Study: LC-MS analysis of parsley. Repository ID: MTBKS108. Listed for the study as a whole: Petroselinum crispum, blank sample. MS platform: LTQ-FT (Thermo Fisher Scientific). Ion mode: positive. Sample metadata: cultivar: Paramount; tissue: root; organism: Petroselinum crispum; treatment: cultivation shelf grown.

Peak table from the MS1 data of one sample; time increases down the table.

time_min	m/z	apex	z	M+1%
42.94	610.5612	2.0e4	-	-
42.94	480.4952	1.9e4	-	-
42.94	483.7222	1.5e4	-	-
43.01	659.1588	1.5e5	-	-
43.01	675.1204	6.4e4	-	-
43.01	666.2595	5.8e4	1	61
43.01	441.1394	4.7e4	-	-
43.01	211.0962	3.7e4	-	-
43.01	497.2221	2.8e4	-	-
43.01	747.0906	2.0e4	-	-
43.10	734.2288	1.5e5	1	36
43.10	822.2811	3.5e4	1	50
43.19	620.2920	1.1e5	1	28
43.19	535.1813	2.3e4	-	-
43.19	748.2818	2.3e4	-	-
43.19	433.1144	2.2e4	-	-
43.19	584.1980	1.8e4	-	-
43.19	494.2232	1.7e4	-	-
43.28	451.0860	3.3e4	-	-
43.28	398.6483	3.3e4	-	-
43.34	565.1552	2.2e4	-	-
43.34	462.1904	1.6e4	-	-
43.40	691.2597	1.7e5	1	39
43.40	517.1699	1.3e5	1	29
43.40	492.2073	8.0e4	-	-
43.40	537.2128	3.2e4	-	-
43.40	708.2844	2.7e4	-	-
43.40	419.1904	2.0e4	-	-
43.40	609.1772	1.1e4	-	-
43.45	641.2285	5.5e4	-	-
43.45	706.2700	4.9e4	-	-
43.45	563.2112	4.7e4	-	-
43.45	962.2452	2.9e4	-	-
43.45	592.2242	2.6e4	-	-
43.45	457.2427	2.3e4	-	-
43.45	497.1099	1.7e4	-	-
43.45	355.1173	1.5e4	-	-
43.45	462.2321	1.4e4	-	-
43.53	671.2311	1.6e5	1	37
43.53	659.1586	1.5e5	1	30
43.53	1258.4266	1.1e5	-	-
43.53	666.2605	7.9e4	1	31
43.53	682.2546	7.7e4	-	-
43.53	653.2216	6.2e4	-	-
43.53	675.1198	5.7e4	-	-
43.53	674.1165	4.9e4	-	-
43.53	211.0964	4.7e4	-	-
43.53	434.2015	4.4e4	-	-
43.53	581.2250	4.4e4	-	-
43.53	441.1386	4.3e4	-	-
43.53	519.2100	3.8e4	-	-
43.53	249.0601	3.7e4	-	-
43.53	411.1133	3.4e4	-	-
43.53	663.1675	3.1e4	-	-
43.53	588.1909	2.3e4	-	-
43.53	614.2670	2.0e4	-	-
43.53	481.1334	1.7e4	-	-
43.59	374.1458	3.6e4	-	-
43.59	695.2558	2.6e4	-	-
43.59	750.2075	2.5e4	-	-
43.59	503.2492	2.1e4	-	-
43.59	518.4632	1.8e4	-	-
43.59	499.1811	1.7e4	-	-
43.59	561.1965	1.6e4	-	-
43.66	554.2234	6.8e4	-	-
43.66	251.0912	3.3e4	-	-
43.66	490.1910	1.6e4	-	-
43.73	409.1487	1.2e5	1	20
43.73	391.1381	5.8e4	-	-
43.73	695.1457	3.4e4	-	-
43.73	662.2633	2.4e4	-	-
43.76	482.2590	1.2e5	-	-
43.76	625.1754	1.0e5	1	30
43.76	373.1277	1.0e5	1	26
43.76	552.2067	9.6e4	1	36
43.76	465.2327	9.0e4	-	-
43.76	459.1770	8.0e4	-	-
43.76	447.2228	4.9e4	-	-
43.76	487.2151	3.1e4	-	-
43.76	435.1280	2.5e4	-	-
43.76	488.2459	2.0e4	-	-
43.76	402.0614	1.3e4	-	-
43.76	800.2543	1.2e4	-	-
43.76	388.0712	1.2e4	-	-
43.80	343.1174	7.0e4	-	-
43.80	313.0920	2.9e4	-	-
43.80	199.9876	1.6e4	-	-
43.80	325.1067	1.6e4	-	-
43.80	325.2107	1.2e4	-	-
43.84	699.2642	7.9e4	1	35
43.84	606.0671	6.6e4	1	35
43.84	458.0508	4.7e4	-	-
43.84	417.0259	3.8e4	-	-
43.84	614.3309	3.6e4	-	-
43.84	760.2766	1.8e4	-	-
43.84	664.2111	1.8e4	-	-
43.84	227.9824	1.7e4	-	-
43.84	765.2203	1.6e4	-	-
43.84	415.0562	1.3e4	-	-
43.89	277.0817	1.5e5	1	13
43.89	516.2015	8.3e4	1	21
43.89	581.1503	7.1e4	-	-
43.89	629.1706	5.0e4	-	-
43.89	658.2335	3.9e4	-	-
43.89	372.0275	3.1e4	-	-
43.89	413.0542	2.2e4	-	-
43.89	570.1847	1.8e4	-	-
43.89	730.2926	1.7e4	-	-
43.95	595.1258	4.6e4	-	-
43.95	406.0817	2.9e4	-	-
43.95	610.2332	1.3e4	-	-
43.95	563.8326	1.1e4	-	-
44.02	734.2986	2.4e4	-	-
44.02	520.2042	2.2e4	-	-
44.02	503.2482	1.8e4	-	-
44.11	586.1772	6.1e4	1	19
44.11	697.1505	3.4e4	-	-
44.11	453.2318	2.7e4	-	-
44.11	415.1226	2.6e4	-	-
44.11	387.1079	2.3e4	-	-
44.11	843.0968	2.2e4	-	-
44.17	694.2181	1.8e5	-	-
44.17	611.2330	1.2e5	1	32
44.17	545.1859	6.3e4	-	-
44.17	677.1919	4.9e4	1	35
44.17	725.1569	4.8e4	1	31
44.17	628.2593	4.7e4	-	-
44.17	497.1126	2.6e4	-	-
44.17	474.1901	1.9e4	-	-
44.17	571.2631	1.7e4	-	-
44.17	715.1458	1.5e4	-	-
44.17	583.2236	1.4e4	-	-
44.21	503.1888	3.6e4	-	-
44.21	696.2229	1.7e4	-	-
44.21	538.2243	1.7e4	-	-
44.26	622.1970	5.1e4	1	38
44.26	500.2693	4.1e4	-	-
44.26	653.2195	3.0e4	-	-
44.26	419.1907	2.6e4	-	-
44.26	615.2634	2.2e4	-	-
44.26	454.2268	2.0e4	-	-
44.26	489.1737	1.7e4	-	-
44.31	566.2450	3.8e4	-	-
44.31	671.2303	3.2e4	-	-
44.31	436.2172	3.1e4	-	-
44.31	685.1965	3.0e4	-	-
44.31	417.1019	2.7e4	-	-
44.31	437.1993	2.3e4	-	-
44.31	566.3155	1.5e4	-	-
44.36	389.1806	5.2e4	-	-
44.36	477.1957	4.3e4	-	-
44.36	841.2870	3.8e4	-	-
44.36	706.2645	3.2e4	-	-
44.36	494.2224	2.7e4	-	-
44.36	857.2831	1.5e4	-	-
44.36	561.2019	1.3e4	-	-
44.42	465.2323	4.6e4	-	-
44.42	787.2036	3.3e4	-	-
44.48	505.2627	8.5e4	-	-
44.48	681.1643	3.4e4	-	-
44.48	475.1206	3.0e4	-	-
44.48	330.1371	2.0e4	-	-
44.48	373.2208	1.8e4	-	-
44.56	453.1386	1.7e5	1	18
44.56	511.1442	1.5e5	-	-
44.56	331.1020	1.2e5	1	15
44.56	313.0916	1.2e5	1	15
44.56	648.2126	1.0e5	-	-
44.56	605.1852	6.6e4	-	-
44.56	485.1286	5.5e4	-	-
44.56	963.2381	4.8e4	-	-
44.56	434.2007	3.7e4	-	-
44.56	661.2312	2.7e4	-	-
44.56	640.2267	2.1e4	-	-
44.56	591.1023	1.4e4	-	-
44.65	528.1716	2.6e4	-	-
44.65	399.1649	2.2e4	-	-
44.65	417.1757	1.8e4	-	-
44.65	562.2053	1.2e4	-	-
44.73	567.1701	1.5e5	-	-
44.73	433.1122	1.2e5	-	-
44.73	543.1706	9.7e4	-	-
44.73	626.2076	9.5e4	-	-
44.73	781.2438	8.6e4	-	-
44.73	771.2845	3.0e4	-	-
44.73	673.2203	1.3e4	-	-
44.81	580.2228	1.0e5	-	-
44.81	643.2613	3.6e4	-	-
44.89	1037.3660	6.0e4	1	50
44.89	671.2338	5.8e4	-	-
44.89	391.2838	3.5e4	-	-
44.89	453.2352	2.3e4	-	-
44.89	959.6832	1.9e4	-	-
44.89	518.0881	1.6e4	-	-
44.96	450.1966	1.4e5	-	-
44.96	636.2132	1.1e5	-	-
44.96	1139.3668	1.0e5	1	51
44.96	415.1591	6.0e4	-	-
44.96	619.1895	4.1e4	-	-
44.96	231.0500	2.8e4	-	-
